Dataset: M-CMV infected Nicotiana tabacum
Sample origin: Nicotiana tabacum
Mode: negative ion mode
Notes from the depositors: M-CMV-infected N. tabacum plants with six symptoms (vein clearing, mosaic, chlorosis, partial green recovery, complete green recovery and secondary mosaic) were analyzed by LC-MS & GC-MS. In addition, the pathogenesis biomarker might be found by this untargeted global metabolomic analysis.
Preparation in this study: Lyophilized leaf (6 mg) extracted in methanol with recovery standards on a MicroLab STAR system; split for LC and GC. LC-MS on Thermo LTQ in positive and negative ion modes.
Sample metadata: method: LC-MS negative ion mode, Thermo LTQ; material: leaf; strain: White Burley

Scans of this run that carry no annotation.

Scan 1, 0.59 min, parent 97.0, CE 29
strong (>30%): 96.7
weak (<5%): 79.0

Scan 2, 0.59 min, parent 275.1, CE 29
strong (>30%): 158.9
medium (5-30%): 114.9 158.0 257.0
weak (<5%): 160.0 256.0

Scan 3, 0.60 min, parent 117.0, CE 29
strong (>30%): 116.8
weak (<5%): 70.9 72.9 86.9 98.9

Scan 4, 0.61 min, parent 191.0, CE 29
strong (>30%): 110.8 172.9
medium (5-30%): 128.9 146.9
weak (<5%): 84.9 126.8 172.3

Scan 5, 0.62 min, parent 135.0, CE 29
strong (>30%): 134.9
medium (5-30%): 115.8 116.9
weak (<5%): 74.7 88.9

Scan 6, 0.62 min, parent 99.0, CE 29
strong (>30%): 98.7
weak (<5%): 54.8

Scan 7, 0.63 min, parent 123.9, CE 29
strong (>30%): 61.6 79.8 123.7
medium (5-30%): 79.2

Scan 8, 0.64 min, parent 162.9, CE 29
strong (>30%): 61.7 117.8 162.9
weak (<5%): 118.9

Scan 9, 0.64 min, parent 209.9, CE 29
strong (>30%): 135.8 209.9
medium (5-30%): 61.8 108.7 134.8 145.7 164.7 180.9 190.8
weak (<5%): 146.9 192.0

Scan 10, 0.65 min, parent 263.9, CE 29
strong (>30%): 162.7
medium (5-30%): 218.6

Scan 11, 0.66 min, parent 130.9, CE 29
strong (>30%): 130.8
weak (<5%): 61.8 85.9 86.9 112.9 113.9

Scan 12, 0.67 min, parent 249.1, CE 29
strong (>30%): 146.9 163.9 164.9 203.0 205.0 231.0
medium (5-30%): 132.8 134.9 136.8 144.7 148.8 157.1 160.9 161.7 176.9 186.6 187.2 188.0 211.0 230.0 246.7
weak (<5%): 119.7 124.8 135.8 158.0 179.0 200.8 219.7
